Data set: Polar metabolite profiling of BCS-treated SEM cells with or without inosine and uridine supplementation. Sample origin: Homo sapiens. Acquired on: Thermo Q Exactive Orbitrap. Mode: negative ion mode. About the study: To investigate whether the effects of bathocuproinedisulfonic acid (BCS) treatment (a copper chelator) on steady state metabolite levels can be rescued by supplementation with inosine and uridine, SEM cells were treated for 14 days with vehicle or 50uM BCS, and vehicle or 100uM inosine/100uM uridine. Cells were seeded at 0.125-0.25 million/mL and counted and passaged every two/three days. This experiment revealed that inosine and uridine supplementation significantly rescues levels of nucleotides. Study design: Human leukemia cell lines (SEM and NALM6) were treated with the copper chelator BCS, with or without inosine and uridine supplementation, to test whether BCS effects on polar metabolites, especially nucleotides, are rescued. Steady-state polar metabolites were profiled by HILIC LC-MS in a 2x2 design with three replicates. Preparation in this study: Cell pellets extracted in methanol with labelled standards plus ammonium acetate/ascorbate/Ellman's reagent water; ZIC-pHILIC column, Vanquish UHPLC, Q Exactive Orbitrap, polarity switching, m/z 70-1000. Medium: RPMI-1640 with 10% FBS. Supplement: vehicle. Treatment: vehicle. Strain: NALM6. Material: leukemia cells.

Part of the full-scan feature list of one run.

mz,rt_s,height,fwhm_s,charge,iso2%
125.901,23,3.8e4,23,-,-
72.009,23,2.5e4,12,-,-
139.977,23,2.2e4,10,-,-
227.166,24,2.9e4,78,-,-
151.053,24,2.6e4,71,-,-
112.017,25,2.4e4,10,-,-
118.024,25,2.1e4,10,-,-
273.019,25,2.1e4,14,-,-
185.004,26,2.3e4,44,-,-
530.466,28,4.3e4,93,-,-
239.060,28,2.4e4,8,-,-
145.088,28,2.4e4,20,-,-
119.026,28,2.2e4,10,-,-
141.022,29,4.6e4,30,-,-
200.987,29,2.9e4,37,-,-
438.966,29,2.5e4,20,-,-
279.233,30,2.9e4,28,-,-
214.072,30,2.6e4,24,-,-
794.559,30,2.3e4,20,-,-
302.928,31,2.1e4,6,-,-
293.139,32,2.6e4,23,-,-
333.019,34,2.7e4,18,-,-
111.047,34,2.4e4,14,-,-
213.150,35,2.7e4,38,-,-
112.989,36,1.2e5,14,-,-
241.029,36,3.2e4,7,-,-
260.929,36,3.0e4,29,-,-
113.062,36,2.7e4,72,-,-
244.906,36,2.4e4,30,-,-
210.932,36,2.2e4,11,-,-
76.988,36,2.1e4,26,-,-
388.969,38,2.8e4,24,-,-
360.888,40,2.5e4,44,-,-
215.129,40,2.3e4,13,-,-
105.990,40,2.2e4,17,-,-
138.021,41,7.9e5,22,-,-
227.093,41,2.3e4,29,-,-
235.943,41,2.2e4,12,-,-
145.088,42,3.6e4,23,-,-
161.047,42,2.8e4,19,-,-
169.015,42,2.5e4,10,-,-
221.021,42,2.4e4,10,-,-
166.958,42,2.3e4,28,-,-
179.996,42,2.2e4,12,-,-
211.098,42,2.1e4,20,-,-
206.047,43,2.7e4,18,-,-
239.060,43,2.4e4,8,-,-
183.104,43,2.3e4,23,-,-
285.271,43,2.2e4,7,-,-
180.043,44,2.2e4,19,-,-
488.962,46,2.6e4,25,-,-
79.957,46,2.5e4,18,-,-
745.560,46,2.5e4,7,-,-
227.130,46,2.4e4,30,-,-
124.005,47,4.9e4,37,-,-
139.011,47,3.3e4,14,-,-
264.160,47,2.8e4,20,-,-
223.029,48,2.4e4,28,-,-
201.114,49,3.5e4,90,-,-
88.040,49,2.7e4,43,-,-
172.026,49,2.3e4,12,-,-
112.989,50,1.1e5,12,-,-
365.975,50,2.4e4,54,-,-
110.037,50,2.4e4,11,-,-
238.109,50,2.3e4,17,-,-
141.093,50,2.3e4,12,-,-
212.166,50,2.3e4,7,-,-
295.137,52,2.9e4,28,-,-
694.960,52,2.6e4,51,-,-
73.017,52,2.5e4,37,-,-
151.995,52,2.2e4,20,-,-
199.992,53,3.0e4,22,-,-
190.016,53,2.6e4,32,-,-
127.053,54,3.0e4,43,-,-
169.015,54,2.2e4,16,-,-
394.944,54,2.1e4,8,-,-
207.140,55,2.7e4,40,-,-
260.929,55,2.1e4,29,-,-
191.109,56,2.1e4,18,-,-
309.916,58,3.0e4,42,-,-
309.101,58,2.6e4,14,-,-
229.959,58,2.4e4,17,-,-
164.985,58,2.2e4,19,-,-
112.017,58,2.1e4,17,-,-
112.989,59,1.1e5,6,-,-
141.022,59,4.5e4,23,-,-
155.011,59,2.9e4,47,-,-
276.932,59,2.4e4,18,-,-
406.902,59,2.3e4,16,-,-
200.987,59,2.3e4,7,-,-
210.973,59,2.2e4,20,-,-
170.083,59,2.2e4,22,-,-
380.906,59,2.2e4,18,-,-
235.943,59,2.1e4,18,-,-
99.045,60,2.6e4,40,-,-
302.928,60,2.5e4,40,-,-
121.053,60,2.5e4,6,-,-
130.016,62,2.5e4,49,-,-
289.029,62,2.3e4,32,-,-
213.150,64,3.2e4,28,-,-
141.022,65,5.8e4,20,-,-
168.083,65,2.5e4,14,-,-
173.047,66,3.2e4,77,-,-
337.184,66,3.1e4,35,-,-
184.026,66,2.9e4,19,-,-
127.041,67,3.2e4,56,-,-
227.185,67,2.7e4,44,-,-
155.011,67,2.7e4,25,-,-
141.093,67,2.4e4,38,-,-
264.160,68,2.7e4,13,-,-
488.962,68,2.6e4,44,-,-
106.042,70,4.5e5,7,-,-
107.037,70,5.3e4,11,-,-
136.053,70,4.9e4,16,-,-
92.025,70,3.9e4,48,-,-
134.037,70,3.8e4,22,-,-
82.041,70,3.3e4,53,-,-
169.088,70,3.2e4,67,-,-
111.058,70,3.0e4,54,-,-
150.068,70,2.6e4,11,-,-
76.988,70,2.5e4,7,-,-
239.129,70,2.4e4,7,-,-
792.544,70,2.4e4,18,-,-
130.042,71,4.3e4,7,-,-
135.047,71,3.4e4,96,-,-
121.053,71,2.1e4,6,-,-
275.979,72,2.2e4,32,-,-
173.958,73,3.0e4,30,-,-
139.053,73,2.7e4,20,-,-
120.047,73,2.3e4,12,-,-
242.961,73,2.3e4,20,-,-
149.110,73,2.1e4,7,-,-
191.109,74,2.1e4,20,-,-
223.029,74,2.1e4,7,-,-
139.011,76,2.9e4,23,-,-
105.990,76,2.5e4,13,-,-
221.021,76,2.3e4,8,-,-
708.148,76,2.2e4,11,-,-
108.023,77,3.1e4,26,-,-
169.027,77,2.4e4,31,-,-
270.135,77,2.2e4,35,-,-
394.938,78,4.1e4,19,-,-
79.957,78,2.8e4,25,-,-
94.977,78,2.7e4,41,-,-
130.052,78,2.4e4,23,-,-
112.989,79,1.2e5,26,-,-
92.027,79,3.0e4,52,-,-
352.991,79,2.5e4,12,-,-
328.184,79,2.4e4,26,-,-
139.977,80,2.4e4,46,-,-
325.167,80,2.3e4,16,-,-
167.059,80,2.2e4,26,-,-
138.021,82,7.9e5,11,-,-
155.073,82,3.4e4,89,-,-
76.988,82,2.5e4,11,-,-
179.047,82,2.3e4,12,-,-
159.104,83,3.2e4,97,-,-
745.560,83,2.9e4,40,-,-
185.970,83,2.1e4,10,-,-
227.093,84,3.1e4,24,-,-
380.906,84,2.9e4,36,-,-
99.045,84,2.8e4,18,-,-
297.917,84,2.5e4,5,-,-
353.200,84,2.2e4,19,-,-
309.153,85,3.2e4,61,-,-
211.098,85,2.9e4,37,-,-
211.135,85,2.7e4,66,-,-
722.163,85,2.5e4,13,-,-
264.160,85,2.5e4,8,-,-
120.047,85,2.2e4,20,-,-
112.000,86,3.5e4,97,-,-
213.150,86,2.8e4,20,-,-
102.031,86,2.6e4,10,-,-
243.160,86,2.1e4,11,-,-
235.943,88,2.4e4,20,-,-
396.970,89,9.2e4,86,-,-
380.977,89,3.4e4,18,-,-
143.036,89,2.9e4,29,-,-
94.984,89,2.6e4,6,-,-
139.011,90,2.8e4,13,-,-
229.145,90,2.7e4,18,-,-
141.022,91,5.8e4,27,-,-
513.165,91,3.6e4,63,-,-
157.052,91,3.6e4,96,-,-
131.073,91,3.3e4,94,-,-
358.881,91,2.6e4,19,-,-
165.998,91,2.6e4,11,-,-
152.048,91,2.6e4,18,-,-
440.872,91,2.1e4,14,-,-
112.989,92,1.0e5,5,-,-
164.985,92,3.3e4,29,-,-
275.980,92,2.5e4,16,-,-
103.041,92,2.2e4,14,-,-
138.021,94,7.7e5,7,-,-
458.909,94,5.0e4,69,-,-
209.003,94,3.0e4,8,-,-
200.987,94,2.6e4,16,-,-
106.042,95,2.4e5,14,-,-
135.058,95,2.7e4,23,-,-
285.271,95,2.4e4,11,-,-
